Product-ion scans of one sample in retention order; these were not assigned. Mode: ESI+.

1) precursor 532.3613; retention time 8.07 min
strong (>30%): 532.3580
medium (5-30%): 133.0849 89.0590 177.1113
weak (<5%): 155.0978 521.3678 199.1251 188.1018 395.2265 221.1388 232.1300 529.8805 166.0884 210.1154 521.8722 395.7267 124.0807 254.1400 530.3853 243.1514 265.1649 522.3663

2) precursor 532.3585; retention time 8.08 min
strong (>30%): 532.3586
weak (<5%): 89.0591 133.0852 521.3668 177.1120 521.8700 529.8798 188.1025 395.2254 210.1154 166.0893 221.1369 155.0979 395.7293 530.3830 232.1300 254.1422 199.1244 522.3700 525.2853

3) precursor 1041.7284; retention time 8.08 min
strong (>30%): 1041.7283
weak (<5%): 1037.7756 1038.7778 1039.7833

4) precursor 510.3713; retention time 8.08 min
strong (>30%): 89.0592 133.0849 177.1110 155.0987
medium (5-30%): 499.3512 199.1248 221.1386 85.1021 124.0804 373.2132 499.8524 243.1496 102.0669 144.0769 188.1040 80.0540 146.0937 166.0912 210.1143 384.2379 232.1271 87.0431

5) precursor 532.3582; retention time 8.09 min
strong (>30%): 532.3581
weak (<5%): 521.3707 89.0586 395.2276 133.0840 521.8668 210.1154 188.1031 166.0903 530.3805 529.8792 232.1279 395.7260 221.1365 144.0762 177.1106 276.1550 522.3691 336.2596

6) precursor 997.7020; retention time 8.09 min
strong (>30%): 997.7026
weak (<5%): 993.7507 994.7507

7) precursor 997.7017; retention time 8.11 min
strong (>30%): 997.7018
weak (<5%): 993.7505 994.7527 89.0594

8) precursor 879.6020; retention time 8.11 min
strong (>30%): 879.6025
medium (5-30%): 821.5974 875.5961
weak (<5%): 876.0919 822.6022 876.6014 875.0955 103.0386 823.6082 89.0615 175.1317 233.1748 877.6138

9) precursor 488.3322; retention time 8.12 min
strong (>30%): 488.3315
weak (<5%): 133.0850 89.0594 177.1109 477.3408 351.1997 166.0902 477.8446 210.1151 481.2569 351.7003 232.1308 199.1264 485.8529 102.0665 155.0994 377.2094

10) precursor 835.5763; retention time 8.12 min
strong (>30%): 835.5757
medium (5-30%): 777.5690
weak (<5%): 778.5713 831.5716 832.0743 832.6252 779.5767 831.0616 832.5771

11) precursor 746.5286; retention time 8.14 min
strong (>30%): 244.1637 215.1431 186.1236 273.1854 117.0901 447.2934 563.3766 689.5175 389.2509 621.4169 505.3364 679.4614 302.2061 175.1323 233.1740 737.5021 81.0308 331.2267 101.0955 157.1023 157.1209 690.5239

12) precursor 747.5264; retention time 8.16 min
strong (>30%): 747.5245
medium (5-30%): 186.1226 215.1436 689.5164 244.1648 447.2926 273.1858 117.0904 505.3337 621.4168 563.3768 389.2523 679.4587 302.2072
weak (<5%): 175.1324 233.1726 737.5009 99.0800 157.1017 690.5212 115.0735 313.1971

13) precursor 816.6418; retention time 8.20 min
strong (>30%): 184.0721 816.6396
medium (5-30%): 813.6839 814.6862 89.0587 133.0849 117.0900 185.0761 799.6202 244.1652 177.1102 233.1731
weak (<5%): 175.1303 755.5848

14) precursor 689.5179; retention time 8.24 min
strong (>30%): 689.5182

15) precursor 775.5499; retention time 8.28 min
strong (>30%): 273.1860 215.1432 186.1225 244.1637 117.0897 621.4146 302.2072 563.3740 505.3321 389.2508 175.1320 679.4575 447.2947 737.5051 331.2262 233.1724 115.0741 101.0949
medium (5-30%): 99.0801 81.0306 157.1033 206.1388

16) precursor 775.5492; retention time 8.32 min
strong (>30%): 186.1233 244.1654 273.1855 447.2915 215.1449 302.2069 505.3344 117.0902 563.3768 679.4597 621.4191 389.2496 737.4994 175.1322 99.0805 331.2235 233.1741 115.0744
medium (5-30%): 81.0310 157.1046 206.1382 101.0956

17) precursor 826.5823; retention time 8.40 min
strong (>30%): 117.0902 244.1642 273.1860 215.1434 447.2939 186.1243 175.1320 563.3770 99.0800 157.1213 115.0741 302.2094 237.1580 822.5554 679.4629 737.5024 823.0494 505.3354 101.0956 823.5560 621.4200 425.3599

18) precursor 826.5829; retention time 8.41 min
strong (>30%): 215.1440 273.1846 244.1648 186.1229 302.2061 175.1320 505.3347 117.0905 99.0792 237.1570 266.1791 389.2518 679.4609 563.3738 331.2289 823.0523 621.4167 233.1751 665.4407 822.5519 447.2971 607.4084

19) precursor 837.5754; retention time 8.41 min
strong (>30%): 837.5739
medium (5-30%): 835.5953 835.0986
weak (<5%): 175.1306 233.1765 117.0900 834.5817 115.0746 99.0791 833.5735 447.2969 621.4172 108.0851 101.0957 389.2520 563.3764 665.4485 302.2069 505.3416 737.5014 204.1553 549.3557

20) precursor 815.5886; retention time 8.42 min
strong (>30%): 184.0723
medium (5-30%): 233.1759 813.6860 117.0902 175.1323 291.2148 99.0796 115.0747 262.1939 157.1214 813.0829 108.0845 813.5801 101.0961 166.1268 255.1895 204.1522 137.1079 185.0745 226.1662 159.1358 197.1460

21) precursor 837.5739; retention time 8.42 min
strong (>30%): 837.5733
medium (5-30%): 835.5971 835.0951
weak (<5%): 117.0896 233.1728 175.1320 101.0944 273.1877 291.2162 834.5881 99.0793 157.1208 563.3737 389.2517 186.1233 244.1667 723.4868 665.4368 505.3331 215.1425 826.5787 195.1480

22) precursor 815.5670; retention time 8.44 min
strong (>30%): 815.5605
medium (5-30%): 184.0719 813.6863 233.1736 117.0901 175.1323 813.5869 813.0842
weak (<5%): 204.1525 137.1053 262.1950 291.2165 226.1656 157.1204 99.0793 101.0947 108.0855 255.1870 87.0434 115.0743 166.1277 197.1473

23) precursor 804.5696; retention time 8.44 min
strong (>30%): 273.1851 447.2933 244.1641 186.1232 117.0902 563.3759 215.1448 679.4599 175.1326 302.2077 505.3380 331.2272 389.2534 621.4152 795.5402 233.1735 302.7091
medium (5-30%): 737.5004 99.0798 157.1196 115.0743 622.4225

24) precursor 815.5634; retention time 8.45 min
strong (>30%): 815.5606
medium (5-30%): 184.0723 813.0813 813.5859 813.6830 117.0899 175.1316
weak (<5%): 233.1729 291.2153 204.1531 262.1948 115.0743 101.0948 157.1203 166.1286 99.0793 226.1652 108.0856 197.1461 255.1873 273.1854 195.1474

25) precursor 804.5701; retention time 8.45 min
strong (>30%): 273.1866 244.1650 215.1444 302.2059 117.0903 186.1227 447.2942 505.3347 563.3746 621.4172 389.2517 175.1327 331.2267 679.4632 737.5029 99.0798 795.5413 302.7084 233.1725
medium (5-30%): 101.0955 360.2487 157.1040

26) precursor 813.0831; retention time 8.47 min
strong (>30%): 184.0721 813.0840 117.0900
medium (5-30%): 175.1315 233.1746 563.3777 157.1197 291.2166 101.0945 447.2956 99.0796 108.0858 621.4201 505.3359 115.0740 137.1053 226.1656 244.1666 273.1848 679.4640 185.0778 262.1934

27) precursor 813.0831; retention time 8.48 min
strong (>30%): 813.0832 184.0717
medium (5-30%): 175.1311 117.0896 233.1742 273.1869 505.3361 621.4209 447.2923 563.3804 115.0755 99.0796 804.5703 291.2164 244.1645 737.5059 157.1212 795.5444 679.4593 389.2557 101.0938 215.1453

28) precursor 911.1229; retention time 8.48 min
strong (>30%): 911.1240
medium (5-30%): 908.6433 908.1416 909.6116
weak (<5%): 907.6683 909.1471 233.1739 563.3715 117.0910 175.1307 101.0944 115.0748 215.1489 99.0760 291.2165 447.2927 405.2516 621.4158 331.2246 811.5527 607.4102 477.3032

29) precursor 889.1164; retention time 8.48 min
strong (>30%): 889.1099
medium (5-30%): 887.6022 886.1295
weak (<5%): 117.0897 233.1748 886.6249 887.1293 175.1329 291.2143 349.2595 99.0787 262.1961 108.0861 166.1220 204.1525 101.0940 137.1032 255.1867 816.0513 885.5627 159.1367 320.2318

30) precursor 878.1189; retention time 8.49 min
strong (>30%): 874.0864 874.5872 117.0903 215.1458 244.1663 157.1204 563.3735 302.2112 447.2946 186.1211 825.5540 101.0947 477.3014 175.1312 679.4602 621.4146 875.0955
medium (5-30%): 259.1705 875.6122 505.3271 767.5124 99.0782

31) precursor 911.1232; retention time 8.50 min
strong (>30%): 911.1221
medium (5-30%): 908.6477 908.1410 909.1431
weak (<5%): 907.6640 117.0899 233.1739 115.0715 175.1349 157.1216 273.1862 101.0951 302.2054 621.4136 737.5083 695.4604 888.6037 320.2364 447.2903 869.5892 878.6449 108.0868

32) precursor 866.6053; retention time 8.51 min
strong (>30%): 866.5941
medium (5-30%): 175.1319 864.6249 233.1747 117.0903 291.2148 864.1122
weak (<5%): 101.0945 99.0786 87.0437 204.1524 137.1053 262.1950 863.6357 159.1374 863.5736 115.0734 166.1294 349.2578 108.0854 195.1457 190.1368

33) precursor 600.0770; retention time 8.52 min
strong (>30%): 108.0844 233.1726 186.1237 137.1059 81.0297 99.0794 115.0726 117.0906 215.1460 447.2939 166.1258 389.2521 175.1333
medium (5-30%): 195.8027 597.4621 273.1866 206.1392 405.2479 214.1360 87.0417 291.2177 235.1585

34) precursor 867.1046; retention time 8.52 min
strong (>30%): 867.0961
medium (5-30%): 175.1313 865.5854 233.1743 864.1163 864.6178 117.0900 204.1521
weak (<5%): 99.0795 262.1939 865.1138 166.1269 291.2159 157.1217 115.0744 137.1057 863.6414 349.2586 101.0954 320.2361 159.1374 87.0435

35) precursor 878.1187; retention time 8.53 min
strong (>30%): 117.0891 175.1309 302.2053 273.1845 651.4345 233.1705 447.2952 709.4697 505.3376 99.0795 389.2549 621.4196 874.0904 157.1191 874.5913 593.3862 244.1646 215.1467 535.3426 360.2470 737.4990 331.2238

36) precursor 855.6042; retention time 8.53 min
strong (>30%): 852.0698 851.5751 852.5739 117.0905 505.3347 273.1854 175.1321 186.1239 244.1652 853.0740
medium (5-30%): 302.2072 215.1440 853.5877 737.5041 233.1740 447.2909 621.4246 389.2520 679.4664 563.3752 157.1210 295.1980

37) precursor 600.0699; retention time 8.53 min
strong (>30%): 600.0682
medium (5-30%): 117.0895 108.0842 175.1318
weak (<5%): 447.2892 99.0788 195.8043 137.1029 186.1231 166.1250 233.1736 463.2855 157.1206 254.1764 195.1486 317.1689 89.0592 87.0428 115.0749 331.2107 313.2004 273.1711

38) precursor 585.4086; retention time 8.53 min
strong (>30%): 117.0900 108.0842 244.1657 233.1720 99.0796 175.1300 215.1489 157.1207
medium (5-30%): 137.1053 87.0431 81.0307 186.1208 101.0943 206.1378 447.2910 185.1117 273.1950 235.1624 389.2509 166.1271 477.3081 224.1685

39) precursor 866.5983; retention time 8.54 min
strong (>30%): 866.5947
medium (5-30%): 864.6218 864.1165 175.1324 117.0903
weak (<5%): 233.1739 115.0746 291.2156 863.6367 262.1938 99.0800 204.1537 157.1211 137.1061 108.0848 101.0943 219.1582 349.2576 87.0441 159.1371 166.1261 407.2945

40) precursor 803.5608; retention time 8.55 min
strong (>30%): 800.5356 801.0396 273.1859 244.1652 215.1442 186.1227 117.0896 302.2058 175.1321 563.3760 389.2552 233.1734 115.0743 621.4169 331.2280 679.4584 801.5426 99.0792 505.3336 737.5006 447.2905 503.3205

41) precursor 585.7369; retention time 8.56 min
strong (>30%): 117.0899 108.0848 137.1060 233.1724 166.1281 115.0739 215.1447 175.1312 389.2513 81.0315 157.1193 563.3813 186.1198 195.1510 87.0439 506.3419 447.2957 433.2769 505.3274
medium (5-30%): 558.0164 99.0817 361.2208

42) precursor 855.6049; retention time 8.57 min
strong (>30%): 244.1655 175.1328 273.1865 215.1438 117.0901 302.2060 295.1982 266.1772 101.0953 99.0795 237.1579 447.2965 852.0697 233.1728 186.1231 505.3359 157.1202 621.4202 115.0742 723.4887 331.2261 852.5760

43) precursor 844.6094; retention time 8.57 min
strong (>30%): 117.0900 175.1329 233.1726 262.1939 157.1203 204.1529 166.1277 291.2174 108.0858 137.1052 842.6051
medium (5-30%): 99.0788 101.0940 87.0441 115.0728 842.1102 159.1366 226.1687 313.2298 224.1673 349.2574 255.1855

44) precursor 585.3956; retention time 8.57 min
strong (>30%): 585.3934
medium (5-30%): 108.0844 117.0899 137.1037 175.1300 115.0745 99.0799 233.1716
weak (<5%): 81.0305 166.1251 563.3803 186.1219 389.2461 447.2958 101.0950 583.4547 582.4014 215.1461 244.1667 243.1573 157.1166 161.1186

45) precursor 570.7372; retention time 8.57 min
strong (>30%): 108.0851 317.1693 117.0906 137.1054 166.1271 99.0790 175.1328 233.1735 115.0744 215.1481
medium (5-30%): 81.0320 157.1212 505.3279 491.3145 130.0997 244.1673 186.1248 195.8019 447.2926 563.3766 208.1357 291.2127

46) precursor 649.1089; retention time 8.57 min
strong (>30%): 649.1022
medium (5-30%): 117.0885 108.0860 137.1055 166.1257 115.0740 647.4790 175.1338
weak (<5%): 233.1753 99.0803 101.0918 391.2452 645.4896 81.0299 447.2914 157.1210 333.1870 647.1133 505.3367 468.3000 389.2462 224.1659

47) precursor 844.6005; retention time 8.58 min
strong (>30%): 175.1324 117.0901 233.1732 101.0947 204.1534 115.0738 842.1055 842.6032 99.0797 262.1967 291.2155 226.1678
medium (5-30%): 255.1876 108.0847 157.1201 166.1274 137.1051 349.2577 197.1451 195.1473 284.2094 103.0749

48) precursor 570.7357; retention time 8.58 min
strong (>30%): 108.0852 117.0905 175.1324 215.1457 317.1720 137.1059 166.1263 195.1486 99.0794 447.2936 233.1748
medium (5-30%): 186.1216 87.0447 157.1206 115.0734 389.2514 505.3289 244.1680 563.3768 195.8042 491.3243 331.2073

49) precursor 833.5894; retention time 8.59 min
strong (>30%): 244.1639 186.1239 273.1859 117.0895 215.1452 505.3364 447.2925 302.2060 621.4156 389.2527 563.3753 679.4638 795.5481 622.4252 737.5076 175.1315 830.0620 99.0787 233.1769 331.2288 302.7079 448.2976

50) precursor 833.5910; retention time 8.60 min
strong (>30%): 244.1653 273.1854 215.1442 186.1236 302.2066 117.0899 175.1316 331.2269 563.3776 505.3341 233.1730 737.4999 621.4174 447.2950 99.0798 157.1188 157.1054 101.0944
medium (5-30%): 115.0736 389.2565 679.4650 360.2475

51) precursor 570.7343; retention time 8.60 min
strong (>30%): 108.0849 117.0891 215.1476 175.1313 166.1275 99.0795 233.1733 87.0428 137.1057 317.1718 447.2891
medium (5-30%): 186.1234 81.0311 157.1192 115.0749 505.3338 491.3144 389.2513 195.1483 196.1358 235.1641 101.0955

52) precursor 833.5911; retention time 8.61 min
strong (>30%): 244.1646 186.1232 215.1445 273.1848 302.2066 117.0896 175.1317 447.2955 563.3768 505.3348 331.2261 737.5049 389.2565 679.4597 621.4189 795.5457 101.0951 233.1738 99.0794 115.0739
medium (5-30%): 360.2487 157.1205

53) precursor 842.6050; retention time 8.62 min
strong (>30%): 117.0892 842.6076 233.1734 175.1319 262.1935 99.0793 108.0850 101.0950 115.0742 291.2164 137.1062 157.1216 679.4590 505.3339 447.2934 737.5052 204.1525
medium (5-30%): 166.1258 563.3738 284.2075 621.4155 87.0429

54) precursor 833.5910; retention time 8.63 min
strong (>30%): 244.1646 215.1443 273.1859 186.1229 117.0903 302.2078 679.4595 175.1322 505.3364 563.3768 331.2274 621.4175 101.0949 737.5038 389.2550 157.1208 447.2969 795.5431 233.1736 99.0801
medium (5-30%): 360.2487 115.0739

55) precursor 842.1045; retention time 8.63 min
strong (>30%): 842.1024 117.0891 233.1737 175.1319 291.2170
medium (5-30%): 621.4181 115.0743 447.2904 157.1207 563.3757 737.4992 99.0795 166.1268 505.3395 262.1945 834.5980 389.2517 101.0940 679.4563 284.2088 255.1864 244.1663

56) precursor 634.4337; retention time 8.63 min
strong (>30%): 634.4252
medium (5-30%): 108.0844 175.1328 137.1061 99.0799 233.1753
weak (<5%): 87.0442 117.0902 115.0728 391.2255 166.1246 507.3219 447.2891 505.3318 389.2530 291.2126 81.0309 632.4412 186.1229 157.1211 449.2744 631.4462

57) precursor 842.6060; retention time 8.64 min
strong (>30%): 842.6043 117.0891 563.3775 175.1328
medium (5-30%): 505.3327 621.4220 233.1730 795.5444 679.4597 99.0795 737.5071 841.0910 101.0945 447.2917 389.2490 157.1210 680.4612 291.2144 115.0735 796.5404 215.1431 619.4011

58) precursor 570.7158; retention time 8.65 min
strong (>30%): 570.7173
medium (5-30%): 117.0903 108.0863 175.1324 186.1233 99.0815 505.3351 195.1472 215.1508
weak (<5%): 389.2514 157.1202 115.0729 137.1073 166.1274 447.2863 233.1757 467.3091 177.1177 81.0305 567.9025 244.1661 224.1678

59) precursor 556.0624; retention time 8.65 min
strong (>30%): 108.0845 117.0893 166.1263 137.1060 195.1482 175.1311 186.1245 115.0731 99.0793 157.1225 233.1740 81.0301 447.2900 505.3343 389.2505
medium (5-30%): 244.1645 79.0647 195.8043 506.3381 87.0424 215.1617 206.1405

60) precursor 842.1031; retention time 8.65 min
strong (>30%): 842.1047
medium (5-30%): 117.0892 563.3767 175.1307 233.1738 505.3344 621.4214 737.5007 679.4625 447.2926 302.2072 115.0741 215.1429 101.0972 291.2191 99.0794 273.1847 834.0894 157.1196 389.2545 795.5468 262.1961

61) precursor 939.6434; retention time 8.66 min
strong (>30%): 939.6412
medium (5-30%): 937.6633 937.1655
weak (<5%): 117.0901 175.1355 233.1725 291.2184 101.0951 937.5996 795.5357 215.1653 234.1752 811.5483 737.5099 563.3747 932.3118 881.5490 157.1210 935.6742 324.2212 621.4125 133.0836

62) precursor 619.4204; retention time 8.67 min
strong (>30%): 619.4164 540.0040
medium (5-30%): 477.9893 558.0167 393.9693 331.9520 475.9922 455.9856 413.9753 289.9426 287.9463 117.0902 617.4404 227.9252 269.9355 351.9588 175.1337 267.9422 108.0844 245.9346 415.9742 616.4821

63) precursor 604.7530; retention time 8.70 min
strong (>30%): 108.0838 117.0892 166.1267 175.1342 233.1729 87.0426 137.1053 215.1484 186.1245 99.0812 195.1481 195.8043 447.2926
medium (5-30%): 81.0311 115.0720 505.3310 563.3837 273.1933 389.2519 196.1373 157.1168 601.4465
